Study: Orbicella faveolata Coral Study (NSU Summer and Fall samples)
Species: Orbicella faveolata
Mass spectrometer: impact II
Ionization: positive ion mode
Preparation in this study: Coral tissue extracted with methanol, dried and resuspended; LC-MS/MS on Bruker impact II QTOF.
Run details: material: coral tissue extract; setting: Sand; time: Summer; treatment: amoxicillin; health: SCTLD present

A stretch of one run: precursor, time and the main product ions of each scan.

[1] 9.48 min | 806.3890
86.097	21
277.118	20
407.230	5
806.384	100

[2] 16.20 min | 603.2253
471.216	4
484.191	5
498.206	34
527.208	23
603.223	100

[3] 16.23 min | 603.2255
471.216	3
484.191	5
498.204	32
527.208	27
603.222	100

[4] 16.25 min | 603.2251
444.229	3
498.205	26
527.207	18
603.223	100

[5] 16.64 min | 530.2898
103.041	9
389.268	41
515.244	100

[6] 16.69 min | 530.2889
103.039	9
389.267	34
500.220	22
515.244	100

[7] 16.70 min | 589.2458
471.217	4
485.232	13
529.224	18
587.228	8
589.244	100

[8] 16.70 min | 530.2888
103.040	6
389.268	31
500.221	19
515.244	100

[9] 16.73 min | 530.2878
103.038	7
389.268	31
500.222	18
515.245	100

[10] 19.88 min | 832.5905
104.107	35
184.073	100
276.142	3
786.550	9
832.591	59

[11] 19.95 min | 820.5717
104.107	49
132.101	16
184.073	100
818.602	5
820.571	39

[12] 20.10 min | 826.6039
104.107	16
184.073	100
823.640	6
824.648	9
826.604	24

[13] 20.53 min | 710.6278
85.029	87
95.085	4
144.102	9
367.285	10
710.628	100

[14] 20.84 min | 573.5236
85.102	4
123.080	12
179.143	59
573.523	100

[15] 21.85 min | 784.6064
86.096	4
144.102	4
184.073	100
236.149	20
784.605	70

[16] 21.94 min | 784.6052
86.096	4
184.073	100
236.149	31
498.380	25
784.606	93

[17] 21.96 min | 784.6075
86.096	4
184.073	100
236.148	21
498.378	16
784.605	69

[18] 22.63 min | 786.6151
86.097	4
184.073	100
498.379	10
786.619	36

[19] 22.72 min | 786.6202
86.096	5
144.102	3
184.073	100
236.149	15
786.622	54

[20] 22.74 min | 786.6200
86.097	3
184.072	100
498.377	16
524.396	7
786.619	53

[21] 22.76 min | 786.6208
86.097	4
184.073	100
236.149	16
524.395	6
786.622	51

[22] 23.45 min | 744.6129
86.097	3
124.999	3
184.072	100
460.399	26
744.609	34

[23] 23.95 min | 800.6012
104.107	12
125.000	4
184.073	100
798.631	11
800.599	13
